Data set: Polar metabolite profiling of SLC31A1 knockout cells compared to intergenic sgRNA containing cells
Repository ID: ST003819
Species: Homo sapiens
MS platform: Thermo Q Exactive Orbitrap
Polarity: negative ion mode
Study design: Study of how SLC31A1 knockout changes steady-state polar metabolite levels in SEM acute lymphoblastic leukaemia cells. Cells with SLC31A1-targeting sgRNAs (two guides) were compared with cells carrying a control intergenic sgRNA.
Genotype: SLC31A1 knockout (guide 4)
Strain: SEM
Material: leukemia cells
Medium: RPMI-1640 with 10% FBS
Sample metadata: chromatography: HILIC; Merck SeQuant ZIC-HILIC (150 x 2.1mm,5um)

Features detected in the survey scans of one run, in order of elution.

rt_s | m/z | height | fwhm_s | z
426 | 556.982 | 1.4e6 | 14 | 1
426 | 72.993 | 1.2e6 | 6 | -
426 | 505.064 | 6.1e5 | 16 | -
426 | 587.111 | 5.0e5 | 10 | -
426 | 121.041 | 3.5e5 | 13 | -
426 | 355.052 | 3.1e5 | 14 | -
426 | 304.048 | 2.7e5 | 12 | -
428 | 203.020 | 1.7e6 | 13 | 1
428 | 363.038 | 1.4e6 | 13 | 1
428 | 462.057 | 5.6e5 | 9 | -
428 | 504.067 | 2.0e5 | 16 | -
428 | 400.057 | 1.9e5 | 7 | -
429 | 126.905 | 2.0e6 | 12 | -
429 | 463.053 | 1.9e6 | 12 | 1
429 | 157.025 | 7.0e5 | 9 | -
429 | 132.030 | 6.8e5 | 8 | -
429 | 401.053 | 5.8e5 | 10 | -
429 | 554.984 | 5.0e5 | 8 | -
429 | 431.064 | 4.2e5 | 9 | -
429 | 362.042 | 4.1e5 | 12 | -
429 | 161.004 | 2.7e5 | 9 | -
429 | 151.981 | 2.2e5 | 40 | -
429 | 94.030 | 2.0e5 | 17 | -
430 | 244.014 | 9.8e5 | 9 | -
430 | 163.013 | 6.6e5 | 10 | -
430 | 277.037 | 6.2e5 | 15 | -
430 | 232.054 | 4.9e5 | 10 | -
430 | 113.035 | 4.2e5 | 10 | -
430 | 442.959 | 3.9e5 | 9 | -
430 | 389.819 | 3.4e5 | 10 | -
430 | 197.977 | 3.0e5 | 20 | -
430 | 192.981 | 2.5e5 | 6 | -
430 | 154.051 | 2.3e5 | 17 | -
430 | 494.095 | 2.3e5 | 12 | -
430 | 160.956 | 1.7e5 | 5 | -
430 | 375.038 | 1.7e5 | 9 | -
431 | 122.085 | 1.7e6 | 12 | -
431 | 276.053 | 1.2e6 | 8 | -
431 | 396.970 | 1.2e6 | 7 | -
431 | 361.058 | 1.1e6 | 10 | -
